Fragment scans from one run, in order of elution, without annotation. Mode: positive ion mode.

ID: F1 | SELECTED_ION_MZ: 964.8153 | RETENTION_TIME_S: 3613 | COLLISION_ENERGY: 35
m/e | INTENSITY
680.5317 | 0.89
882.6707 | 1.00

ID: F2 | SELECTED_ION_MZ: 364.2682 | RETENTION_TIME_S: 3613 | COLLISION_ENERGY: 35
m/e | INTENSITY
102.9777 | 0.16
119.0017 | 0.16
136.8815 | 0.22
138.9794 | 0.20
146.9128 | 0.16
170.9077 | 0.19
203.2325 | 0.30
243.2746 | 0.16
250.7306 | 0.34
264.8159 | 0.27
284.2451 | 0.19
286.3312 | 0.16
301.3475 | 0.44
306.0753 | 0.46
307.3659 | 0.19
314.9891 | 0.73
323.0602 | 0.69
328.3096 | 0.76
329.0004 | 1.00
342.8170 | 0.54
347.2404 | 0.51
354.4327 | 0.47

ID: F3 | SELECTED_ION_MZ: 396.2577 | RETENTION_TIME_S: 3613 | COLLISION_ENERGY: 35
m/e | INTENSITY
121.1309 | 0.05
129.8899 | 0.09
147.0131 | 0.11
255.1912 | 0.07
282.2139 | 0.20
296.2288 | 0.07
326.0073 | 0.07
338.2422 | 0.09
364.4117 | 0.07
378.0752 | 1.00
378.9720 | 0.18

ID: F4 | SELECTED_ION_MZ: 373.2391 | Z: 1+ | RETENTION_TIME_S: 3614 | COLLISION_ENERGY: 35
m/e | INTENSITY
210.2028 | 0.09
211.1364 | 0.06
213.0697 | 0.06
242.9366 | 0.09
255.2223 | 0.19
287.3223 | 0.07
292.2505 | 0.05
299.1881 | 0.09
305.9121 | 0.05
323.9880 | 0.04
329.0588 | 0.11
331.9237 | 0.08
337.1402 | 0.20
341.6566 | 0.09
342.2719 | 0.10
352.8058 | 0.07
355.2707 | 1.00
359.1633 | 0.08

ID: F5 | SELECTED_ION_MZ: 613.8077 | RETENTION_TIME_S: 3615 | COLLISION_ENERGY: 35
m/e | INTENSITY
234.9016 | 0.11
253.2653 | 0.38
310.2006 | 0.50
413.1420 | 0.59
460.3344 | 0.19
500.3439 | 0.18
553.4495 | 0.19
566.9522 | 0.32
568.7261 | 1.00
595.1638 | 0.21

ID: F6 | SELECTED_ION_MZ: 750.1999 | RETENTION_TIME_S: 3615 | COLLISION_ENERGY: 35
m/e | INTENSITY
685.3859 | 1.00
732.4754 | 0.94

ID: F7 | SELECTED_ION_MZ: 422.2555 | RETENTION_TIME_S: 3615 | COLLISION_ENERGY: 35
m/e | INTENSITY
211.2536 | 0.20
227.1425 | 0.26
235.9332 | 0.16
271.1853 | 0.51
351.3727 | 0.60
354.9475 | 1.00
377.3127 | 0.64
386.8866 | 0.45
391.1982 | 0.84

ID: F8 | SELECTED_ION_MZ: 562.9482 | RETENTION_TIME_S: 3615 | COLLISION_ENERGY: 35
m/e | INTENSITY
183.1546 | 0.19
324.3551 | 0.43
326.2818 | 0.40
378.1021 | 0.39
385.3176 | 0.28
406.2170 | 0.35
418.3734 | 0.73
429.3113 | 0.34
433.9835 | 0.20
444.0909 | 0.15
447.2623 | 0.27
482.4974 | 0.36
501.5727 | 0.20
513.2750 | 0.25
516.8823 | 1.00
519.2495 | 0.21
541.0047 | 0.25
544.0959 | 0.25
545.1943 | 0.65
551.2637 | 0.58
553.0753 | 0.85

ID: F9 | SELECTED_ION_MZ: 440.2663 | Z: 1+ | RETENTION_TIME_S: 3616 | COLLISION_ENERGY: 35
m/e | INTENSITY
133.1632 | 0.30
199.0666 | 0.26
218.8491 | 0.25
231.1833 | 0.23
255.0624 | 0.54
259.0622 | 0.21
353.2200 | 0.20
354.2120 | 0.84
387.1748 | 0.72
400.0722 | 0.39
405.2783 | 0.15
421.6894 | 0.11
422.3846 | 0.40
423.3272 | 1.00

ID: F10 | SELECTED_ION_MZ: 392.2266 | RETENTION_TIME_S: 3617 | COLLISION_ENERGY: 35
m/e | INTENSITY
149.1343 | 1.00
149.9797 | 0.15
150.8999 | 0.19
164.8962 | 0.11
166.9633 | 0.26
167.9032 | 0.35
177.1693 | 0.29
180.9771 | 0.09
204.9428 | 0.21
217.1703 | 0.10
220.0363 | 0.18
245.1154 | 0.14
261.2498 | 0.33
278.8636 | 0.23
279.9918 | 0.67
288.0849 | 0.21
289.3587 | 0.22
345.2859 | 0.25
351.1704 | 0.09
357.1530 | 0.27
374.3776 | 0.54
375.1248 | 0.30

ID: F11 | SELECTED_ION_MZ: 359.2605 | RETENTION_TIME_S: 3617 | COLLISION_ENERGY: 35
m/e | INTENSITY
205.1485 | 0.05
251.2749 | 0.11
278.7156 | 0.07
313.3168 | 0.05
323.3386 | 0.25
339.2665 | 0.05
341.2250 | 1.00
342.1674 | 0.06

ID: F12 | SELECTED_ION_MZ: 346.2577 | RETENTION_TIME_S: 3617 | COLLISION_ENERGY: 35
m/e | INTENSITY
140.9904 | 0.17
156.8846 | 0.32
163.1547 | 0.23
168.7983 | 0.07
176.9438 | 0.05
211.0891 | 0.18
219.1719 | 0.23
222.9803 | 0.08
237.2499 | 0.21
245.2921 | 0.07
251.3116 | 0.26
260.9822 | 0.20
265.1693 | 0.11
310.9175 | 0.76
315.2253 | 0.19
319.2456 | 0.15
328.1924 | 1.00

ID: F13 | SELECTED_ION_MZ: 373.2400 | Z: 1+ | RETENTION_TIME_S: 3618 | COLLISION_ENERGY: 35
m/e | INTENSITY
124.9768 | 0.08
168.9593 | 0.08
223.1443 | 0.05
225.1567 | 0.11
281.2199 | 0.07
300.2850 | 0.08
309.1855 | 0.04
310.3868 | 0.07
327.0345 | 0.05
332.1911 | 0.15
337.2548 | 0.38
341.9780 | 0.07
350.0963 | 0.11
352.7743 | 0.06
355.2409 | 1.00

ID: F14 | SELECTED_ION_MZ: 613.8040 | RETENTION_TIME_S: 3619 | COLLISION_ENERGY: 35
m/e | INTENSITY
348.2043 | 0.22
481.2406 | 0.41
499.5471 | 0.57
514.8374 | 0.18
569.1971 | 0.61
577.3267 | 0.22
583.3613 | 0.55
595.1643 | 1.00
595.9944 | 0.33

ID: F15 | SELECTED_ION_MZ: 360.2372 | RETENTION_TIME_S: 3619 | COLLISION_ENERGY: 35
m/e | INTENSITY
169.1148 | 0.80
178.8917 | 0.22
183.0329 | 0.16
209.2620 | 0.42
231.1549 | 0.55
253.2045 | 0.14
269.2293 | 0.45
271.0074 | 0.10
273.0764 | 0.45
289.2513 | 0.09
314.1331 | 0.11
319.1441 | 0.21
325.1124 | 1.00
342.2413 | 0.42
343.3014 | 0.22

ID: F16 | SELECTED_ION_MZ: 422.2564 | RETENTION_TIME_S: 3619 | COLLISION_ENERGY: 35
m/e | INTENSITY
193.1029 | 0.79
254.9973 | 0.47
338.0361 | 0.42
341.3239 | 0.74
365.2703 | 0.49
381.0331 | 0.45
391.2878 | 0.81
394.0280 | 1.00
400.8614 | 0.43
404.9776 | 0.95

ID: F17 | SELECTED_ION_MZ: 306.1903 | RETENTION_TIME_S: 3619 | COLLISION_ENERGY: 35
m/e | INTENSITY
96.9332 | 0.16
101.0181 | 0.16
111.1502 | 0.15
113.1432 | 0.37
122.9532 | 0.15
139.0632 | 0.08
139.9023 | 0.07
145.0195 | 0.13
153.1110 | 0.12
156.8900 | 0.08
171.0042 | 0.15
203.0869 | 0.13
211.1542 | 0.10
217.2424 | 0.13
257.1580 | 0.70
262.7755 | 0.16
264.0247 | 0.20
265.2874 | 0.25
270.7406 | 0.55
288.0093 | 0.46
288.9968 | 1.00
297.7986 | 0.14

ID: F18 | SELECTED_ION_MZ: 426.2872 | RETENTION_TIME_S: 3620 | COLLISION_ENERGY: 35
m/e | INTENSITY
168.1527 | 0.42
204.1562 | 0.21
220.9592 | 0.31
300.1096 | 0.25
306.0879 | 0.23
310.2627 | 0.18
311.2747 | 0.64
358.7344 | 0.21
371.2720 | 0.16
380.2796 | 0.62
382.2977 | 0.11
385.8307 | 0.29
390.9540 | 1.00
393.4420 | 0.20
407.7602 | 0.74
409.0605 | 0.99

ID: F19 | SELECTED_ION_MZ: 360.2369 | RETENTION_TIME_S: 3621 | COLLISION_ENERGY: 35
m/e | INTENSITY
160.9954 | 0.24
173.0941 | 0.19
178.9913 | 0.14
194.8451 | 0.13
209.1417 | 0.17
231.2809 | 0.28
237.1581 | 0.18
265.1864 | 0.21
266.9872 | 0.17
271.0511 | 0.58
275.0742 | 0.28
275.7718 | 0.12
289.0768 | 0.66
307.0711 | 0.29
310.8643 | 0.24
316.2256 | 0.34
319.0132 | 0.28
325.3013 | 0.38
329.3215 | 0.27
342.0498 | 1.00
343.0837 | 0.71
353.3896 | 0.12

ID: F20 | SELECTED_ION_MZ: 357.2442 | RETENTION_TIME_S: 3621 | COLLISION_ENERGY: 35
m/e | INTENSITY
315.7401 | 0.06
321.1129 | 0.06
339.3603 | 1.00

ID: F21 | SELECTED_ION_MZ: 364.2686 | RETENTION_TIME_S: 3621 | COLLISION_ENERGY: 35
m/e | INTENSITY
112.9099 | 0.16
136.0496 | 0.16
149.0458 | 0.41
209.1592 | 0.28
223.2163 | 0.10
224.1973 | 0.19
233.1196 | 0.19
241.1133 | 0.19
271.2923 | 0.26
283.1162 | 0.10
301.3053 | 0.30
304.2403 | 0.16
306.1433 | 0.08
311.0357 | 0.31
318.3630 | 0.29
321.2634 | 0.16
322.7464 | 0.28
328.2446 | 0.58
329.0470 | 0.29
340.7459 | 0.24
346.2203 | 0.87
347.1656 | 1.00

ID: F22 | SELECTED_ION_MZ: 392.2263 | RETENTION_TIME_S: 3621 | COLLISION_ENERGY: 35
m/e | INTENSITY
148.9283 | 0.63
150.1139 | 1.00
150.9846 | 0.27
155.0996 | 0.19
171.1931 | 0.13
179.0975 | 0.07
184.9185 | 0.23
221.0428 | 0.62
255.2430 | 0.17
260.9365 | 0.98
278.7308 | 0.32
279.9389 | 0.31
286.1124 | 0.44
304.3329 | 0.09
311.1317 | 0.41
365.9854 | 0.15
374.1348 | 0.39

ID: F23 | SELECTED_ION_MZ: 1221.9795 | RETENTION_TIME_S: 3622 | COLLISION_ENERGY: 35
m/e | INTENSITY
766.1583 | 0.09
778.2164 | 0.13
779.2648 | 0.07
858.1583 | 0.06
866.3394 | 0.09
878.0710 | 0.33
890.6027 | 0.10
959.0693 | 0.05
977.9696 | 0.34
978.7466 | 0.14
990.0725 | 0.83
991.3441 | 0.06
1070.2032 | 0.05
1090.0234 | 1.00
1091.0381 | 0.15

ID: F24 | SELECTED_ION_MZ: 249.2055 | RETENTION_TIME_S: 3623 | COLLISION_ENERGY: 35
m/e | INTENSITY
114.9025 | 0.36
116.9410 | 0.09
172.9585 | 1.00
175.0673 | 0.08
178.1917 | 0.06
231.0794 | 0.21
240.1765 | 0.11

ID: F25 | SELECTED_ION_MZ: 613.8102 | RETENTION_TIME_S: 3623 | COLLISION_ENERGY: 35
m/e | INTENSITY
281.3085 | 0.38
297.1027 | 0.98
357.1771 | 0.76
400.8181 | 0.69
442.9970 | 0.52
480.0302 | 0.14
531.1710 | 0.65
539.1219 | 0.44
559.0035 | 0.54
577.2354 | 0.49
595.1743 | 0.46
596.0817 | 1.00
596.7091 | 0.97

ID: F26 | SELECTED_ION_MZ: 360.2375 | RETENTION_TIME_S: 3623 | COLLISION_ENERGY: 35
m/e | INTENSITY
108.9722 | 0.27
140.9176 | 0.24
208.1918 | 0.18
217.1156 | 0.41
227.2802 | 0.23
230.9941 | 0.13
249.1563 | 0.29
253.1918 | 0.23
265.3350 | 0.28
271.2495 | 0.29
275.2456 | 0.40
281.2902 | 0.40
286.0432 | 0.40
289.2663 | 0.34
301.1180 | 0.13
307.0743 | 0.34
311.1530 | 0.31
315.7254 | 0.14
319.1887 | 0.17
324.9171 | 0.44
342.1410 | 1.00
343.1995 | 0.17

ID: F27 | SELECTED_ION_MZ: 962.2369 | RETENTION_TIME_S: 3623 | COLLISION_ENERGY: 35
m/e | INTENSITY
778.2907 | 0.46
844.2088 | 0.81
876.9066 | 1.00
918.8784 | 0.18

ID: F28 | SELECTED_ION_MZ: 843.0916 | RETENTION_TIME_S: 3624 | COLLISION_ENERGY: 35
m/e | INTENSITY
642.3215 | 1.00

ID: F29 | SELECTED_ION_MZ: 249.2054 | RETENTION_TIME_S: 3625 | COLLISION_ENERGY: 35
m/e | INTENSITY
100.9080 | 0.06
172.9015 | 1.00
175.0570 | 0.09
231.0271 | 0.14

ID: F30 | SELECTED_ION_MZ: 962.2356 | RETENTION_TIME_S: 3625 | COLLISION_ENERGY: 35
m/e | INTENSITY
346.2930 | 0.39
906.7711 | 0.72
916.2200 | 0.32
939.5451 | 1.00

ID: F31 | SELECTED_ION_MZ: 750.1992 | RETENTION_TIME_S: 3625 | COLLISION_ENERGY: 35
m/e | INTENSITY
390.2537 | 0.30
495.0767 | 0.15
578.3821 | 0.22
585.4828 | 0.47
674.9536 | 0.55
675.6398 | 1.00
722.5709 | 0.20
723.6678 | 0.15
731.6281 | 0.91
732.4885 | 0.88

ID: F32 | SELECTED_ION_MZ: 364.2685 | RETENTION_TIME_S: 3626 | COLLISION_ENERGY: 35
m/e | INTENSITY
118.9953 | 0.28
140.9608 | 0.13
147.9526 | 0.08
153.0943 | 0.13
167.1934 | 0.11
175.1537 | 0.47
209.0514 | 0.23
210.9405 | 0.11
266.2254 | 0.17
277.3281 | 0.12
305.1755 | 0.26
321.1780 | 0.27
322.9775 | 0.16
323.9761 | 0.11
328.1719 | 0.52
328.9930 | 0.15
333.1819 | 0.13
336.3273 | 0.07
346.0582 | 0.62
346.9651 | 1.00

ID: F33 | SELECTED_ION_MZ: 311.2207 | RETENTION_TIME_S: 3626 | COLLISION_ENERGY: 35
m/e | INTENSITY
108.9755 | 0.10
140.8942 | 0.05
167.0675 | 0.06
175.1366 | 0.08
194.9958 | 0.10
199.1478 | 0.14
213.2138 | 0.05
223.0772 | 0.10
237.2358 | 0.06
265.3330 | 0.10
269.9666 | 0.04
293.2160 | 1.00
293.9488 | 0.08

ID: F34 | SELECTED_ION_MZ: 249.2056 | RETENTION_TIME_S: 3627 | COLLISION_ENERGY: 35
m/e | INTENSITY
172.9504 | 1.00
174.9347 | 0.08
203.2276 | 0.05
231.0610 | 0.10

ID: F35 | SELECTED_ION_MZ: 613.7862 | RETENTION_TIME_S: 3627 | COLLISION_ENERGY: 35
m/e | INTENSITY
195.0728 | 0.29
535.4625 | 0.33
567.1401 | 1.00
570.4020 | 0.18
597.5053 | 0.46

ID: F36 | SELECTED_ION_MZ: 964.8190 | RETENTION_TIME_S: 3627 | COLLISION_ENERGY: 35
m/e | INTENSITY
922.6633 | 0.89
926.4335 | 1.00
946.4985 | 0.90

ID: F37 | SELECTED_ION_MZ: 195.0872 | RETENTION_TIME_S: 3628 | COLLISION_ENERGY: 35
m/e | INTENSITY
136.9841 | 0.12
137.9694 | 1.00
149.0467 | 0.07
153.9282 | 0.06
177.0808 | 0.14

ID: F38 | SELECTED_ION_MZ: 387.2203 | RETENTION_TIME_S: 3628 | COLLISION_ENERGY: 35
m/e | INTENSITY
135.8185 | 0.09
152.9370 | 0.04
213.2215 | 0.13
297.0745 | 0.05
308.9492 | 0.05
313.3441 | 0.05
315.1818 | 0.06
324.0867 | 0.06
327.7499 | 0.13
341.3938 | 0.11
343.1609 | 0.06
345.8458 | 0.06
349.2368 | 0.04
351.1907 | 0.20
363.7950 | 0.07
367.1105 | 0.04
369.1730 | 1.00

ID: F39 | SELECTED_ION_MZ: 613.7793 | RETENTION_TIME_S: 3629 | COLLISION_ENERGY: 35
m/e | INTENSITY
156.8465 | 0.24
315.2299 | 0.08
432.2527 | 0.25
481.3206 | 0.06
525.1989 | 0.19
541.4266 | 0.15
567.2034 | 0.18
596.3340 | 0.12
603.2411 | 0.36
604.7350 | 1.00

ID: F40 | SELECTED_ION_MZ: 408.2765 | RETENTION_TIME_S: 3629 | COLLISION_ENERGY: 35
m/e | INTENSITY
134.9439 | 0.05
167.1777 | 0.07
222.1259 | 0.07
246.0715 | 0.06
319.3035 | 0.07
367.2575 | 0.09
372.3029 | 0.06
376.8591 | 0.07
384.9901 | 0.12
390.2862 | 0.47
391.3432 | 1.00

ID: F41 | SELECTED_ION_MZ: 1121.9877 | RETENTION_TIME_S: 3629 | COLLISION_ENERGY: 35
m/e | INTENSITY
633.9618 | 0.10
658.0612 | 0.13
665.8987 | 0.06
778.0281 | 0.21
878.1238 | 0.46
879.2264 | 0.28
890.0955 | 0.62
891.1392 | 0.25
980.8230 | 0.07
990.0100 | 1.00
991.2668 | 0.22
1008.0853 | 0.05

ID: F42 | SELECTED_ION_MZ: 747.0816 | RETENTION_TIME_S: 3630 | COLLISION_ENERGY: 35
m/e | INTENSITY
371.0528 | 1.00

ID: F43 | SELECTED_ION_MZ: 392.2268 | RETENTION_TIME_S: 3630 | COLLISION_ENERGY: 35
m/e | INTENSITY
123.1598 | 0.06
135.1245 | 0.07
147.1140 | 0.08
148.9430 | 1.00
150.0317 | 0.42
166.9311 | 0.31
170.9241 | 0.08
200.9092 | 0.16
207.0942 | 0.04
209.1661 | 0.05
227.9669 | 0.06
261.1646 | 0.20
263.2467 | 0.07
279.9005 | 0.65
285.0237 | 0.11
297.2786 | 0.05
338.8960 | 0.08
343.1387 | 0.29
356.8241 | 0.15
361.1043 | 0.07
374.2407 | 0.72
375.1255 | 0.25

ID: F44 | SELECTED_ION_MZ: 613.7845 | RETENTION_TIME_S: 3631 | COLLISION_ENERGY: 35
m/e | INTENSITY
501.2399 | 1.00
586.3991 | 0.95
595.2478 | 0.97

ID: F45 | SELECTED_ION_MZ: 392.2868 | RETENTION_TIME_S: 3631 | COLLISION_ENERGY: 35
m/e | INTENSITY
121.0032 | 0.06
139.0402 | 0.09
149.0488 | 1.00
149.9518 | 0.21
167.0977 | 0.18
176.9874 | 0.10
179.0410 | 0.08
211.1956 | 0.09
218.8536 | 0.08
231.1528 | 0.06
260.2200 | 0.09
262.0461 | 0.06
269.0419 | 0.13
280.1166 | 0.29
289.9977 | 0.08
292.1120 | 0.06
306.2002 | 0.07
325.2892 | 0.06
343.1862 | 0.39
356.9296 | 0.21
374.3019 | 0.48
375.2030 | 0.13

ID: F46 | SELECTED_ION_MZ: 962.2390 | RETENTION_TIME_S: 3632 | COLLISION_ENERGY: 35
m/e | INTENSITY
612.2703 | 0.13
670.4044 | 0.12
826.2839 | 0.25
836.7411 | 1.00
860.3947 | 0.57
877.6722 | 0.17
884.2295 | 0.12
921.7086 | 0.55
925.7255 | 0.27

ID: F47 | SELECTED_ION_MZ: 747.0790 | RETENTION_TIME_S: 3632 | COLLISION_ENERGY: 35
m/e | INTENSITY
432.3786 | 0.13
563.4680 | 0.07
621.3167 | 0.26
705.7167 | 0.12
716.8170 | 0.05
717.7516 | 1.00
727.2932 | 0.07
729.2725 | 0.59
730.1027 | 0.12

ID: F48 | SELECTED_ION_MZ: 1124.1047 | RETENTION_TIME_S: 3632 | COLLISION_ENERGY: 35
m/e | INTENSITY
620.1619 | 0.23
893.5745 | 0.80
992.1936 | 0.31
1076.6083 | 0.15
1088.2865 | 0.38
1105.5868 | 1.00
1107.1067 | 0.52
1109.2579 | 0.63

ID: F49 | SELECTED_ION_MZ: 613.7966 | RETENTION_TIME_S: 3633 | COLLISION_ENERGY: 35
m/e | INTENSITY
351.3670 | 0.08
430.1927 | 0.20
441.5362 | 0.25
490.3500 | 0.32
512.0373 | 0.65
516.9902 | 0.15
542.6481 | 0.11
569.4377 | 0.10
577.1638 | 1.00
595.2451 | 0.13
596.7457 | 0.25
603.7728 | 0.20

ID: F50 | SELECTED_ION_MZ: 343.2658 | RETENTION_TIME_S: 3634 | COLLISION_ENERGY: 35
m/e | INTENSITY
247.2062 | 0.05
307.1898 | 0.05
325.2525 | 1.00

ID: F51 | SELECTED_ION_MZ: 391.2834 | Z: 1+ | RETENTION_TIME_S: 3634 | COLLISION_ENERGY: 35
m/e | INTENSITY
121.0939 | 0.13
136.9403 | 0.23
140.8818 | 0.12
148.9837 | 1.00
149.9913 | 0.51
166.9616 | 0.28
167.8937 | 0.26
203.1704 | 0.13
256.8918 | 0.11
261.0087 | 0.11
271.2741 | 0.17
279.1416 | 0.31
280.1128 | 0.73
297.3481 | 0.10
308.8795 | 0.17
329.0067 | 0.11
343.1533 | 0.69
346.3674 | 0.17
350.9998 | 0.14
356.8895 | 0.11
374.1414 | 0.41
375.3387 | 0.17

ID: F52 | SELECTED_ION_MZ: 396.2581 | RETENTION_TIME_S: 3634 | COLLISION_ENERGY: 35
m/e | INTENSITY
187.1176 | 0.31
198.2370 | 0.35
280.1924 | 0.52
281.9970 | 0.32
299.9159 | 1.00
355.0291 | 0.34
379.7597 | 0.34

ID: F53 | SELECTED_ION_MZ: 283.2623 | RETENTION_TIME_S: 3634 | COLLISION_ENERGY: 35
m/e | INTENSITY
123.0219 | 0.05
133.1062 | 0.05
135.0067 | 0.07
140.9924 | 0.06
170.9425 | 0.08
192.9684 | 0.04
224.9698 | 0.06
247.2371 | 0.30
265.1690 | 1.00
269.0848 | 0.05

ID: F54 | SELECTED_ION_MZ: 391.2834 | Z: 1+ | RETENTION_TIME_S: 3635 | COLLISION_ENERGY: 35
m/e | INTENSITY
143.0738 | 0.20
145.0180 | 0.30
149.0214 | 1.00
150.0207 | 0.43
166.8865 | 0.58
167.8140 | 0.14
175.0810 | 0.25
197.0377 | 0.14
235.2657 | 0.28
262.0955 | 0.13
278.8783 | 0.59
279.9378 | 0.89
288.1970 | 0.18
332.3167 | 0.22
334.1660 | 0.14
338.7779 | 0.17
342.9730 | 0.74
351.2218 | 0.28
356.3357 | 0.22
357.1926 | 0.35
374.1742 | 0.56
375.2143 | 0.54

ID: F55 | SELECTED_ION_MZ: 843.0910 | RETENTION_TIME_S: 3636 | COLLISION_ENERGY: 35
m/e | INTENSITY
342.5916 | 1.00
589.8727 | 0.26

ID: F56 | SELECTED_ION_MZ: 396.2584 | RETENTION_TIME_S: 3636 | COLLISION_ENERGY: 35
m/e | INTENSITY
205.9773 | 0.12
224.8679 | 0.08
264.1603 | 0.04
279.2482 | 0.08
311.2900 | 0.07
320.6880 | 0.05
339.9265 | 0.06
347.0757 | 0.19
355.0661 | 0.11
362.9989 | 0.04
378.1536 | 1.00
379.2996 | 0.14

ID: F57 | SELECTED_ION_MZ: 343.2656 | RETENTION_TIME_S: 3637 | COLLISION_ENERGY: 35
m/e | INTENSITY
325.1882 | 1.00
326.0144 | 0.05

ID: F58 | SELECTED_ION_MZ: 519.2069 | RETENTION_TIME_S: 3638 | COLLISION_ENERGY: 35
m/e | INTENSITY
431.2048 | 0.42
480.6763 | 0.31
484.2797 | 0.15
487.0331 | 1.00
500.8452 | 0.70
504.1221 | 0.40
505.7944 | 0.95

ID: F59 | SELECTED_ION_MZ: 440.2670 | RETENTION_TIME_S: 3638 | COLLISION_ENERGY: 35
m/e | INTENSITY
159.0820 | 0.30
161.0813 | 0.73
165.0600 | 0.34
178.9820 | 0.37
256.8724 | 0.50
281.1242 | 0.27
295.1298 | 0.30
303.2950 | 0.28
305.1655 | 0.39
331.3189 | 0.25
353.0902 | 0.34
355.7220 | 0.35
356.3369 | 0.22
381.1273 | 1.00
381.8454 | 0.42
387.0062 | 0.82
399.1613 | 0.39
405.0418 | 0.42
414.3932 | 0.46
422.0952 | 0.69
423.1202 | 0.63
431.3398 | 0.50

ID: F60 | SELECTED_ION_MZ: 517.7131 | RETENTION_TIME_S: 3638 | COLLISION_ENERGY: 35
m/e | INTENSITY
325.2462 | 0.08
326.9813 | 0.25
354.9391 | 0.12
363.7078 | 0.13
367.1539 | 0.14
392.4322 | 0.21
404.1280 | 0.14
447.1964 | 0.20
456.4371 | 0.21
473.9656 | 0.25
477.5727 | 0.52
499.4396 | 1.00
500.1558 | 0.28
502.2274 | 0.16

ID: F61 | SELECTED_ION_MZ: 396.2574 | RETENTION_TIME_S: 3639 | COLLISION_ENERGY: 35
m/e | INTENSITY
127.0100 | 0.21
133.0467 | 0.08
151.9767 | 0.11
215.1694 | 0.19
223.2408 | 0.09
237.3016 | 0.06
241.0969 | 0.13
249.8104 | 0.07
252.1718 | 0.07
308.3026 | 0.12
347.3725 | 0.12
350.0479 | 0.47
351.2072 | 0.10
355.2773 | 0.50
374.3691 | 0.07
376.3662 | 0.07
378.2894 | 1.00
379.3777 | 0.16

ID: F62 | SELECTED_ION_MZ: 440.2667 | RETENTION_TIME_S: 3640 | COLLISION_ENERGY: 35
m/e | INTENSITY
165.0374 | 0.28
179.2285 | 0.76
199.1593 | 0.30
225.1126 | 0.25
275.0002 | 0.31
277.1968 | 0.54
285.1989 | 0.22
308.8841 | 0.47
311.3379 | 0.34
312.2798 | 0.19
327.1426 | 0.27
352.0534 | 0.27
367.0390 | 0.37
368.4254 | 0.16
384.2561 | 0.32
386.9739 | 1.00
396.2560 | 0.21
402.0432 | 0.20
403.6771 | 0.94
412.9442 | 0.17
420.1128 | 0.19
421.8833 | 0.48

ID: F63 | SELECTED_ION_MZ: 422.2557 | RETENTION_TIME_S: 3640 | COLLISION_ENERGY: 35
m/e | INTENSITY
183.0696 | 0.22
249.0060 | 0.16
252.9659 | 0.13
267.2773 | 0.19
275.3301 | 0.23
279.0423 | 0.43
283.0620 | 0.18
309.2551 | 0.32
337.3502 | 0.64
356.4390 | 0.45
357.0440 | 0.29
361.9509 | 0.28
369.2359 | 0.87
372.8984 | 0.44
378.1409 | 0.40
381.2482 | 0.22
387.1050 | 0.46
394.3757 | 0.40
399.7915 | 0.27
403.3733 | 0.27
404.3846 | 1.00
405.2603 | 0.12

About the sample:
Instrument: LTQ-FT (Thermo Fisher Scientific)
This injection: blank or medium control
Title: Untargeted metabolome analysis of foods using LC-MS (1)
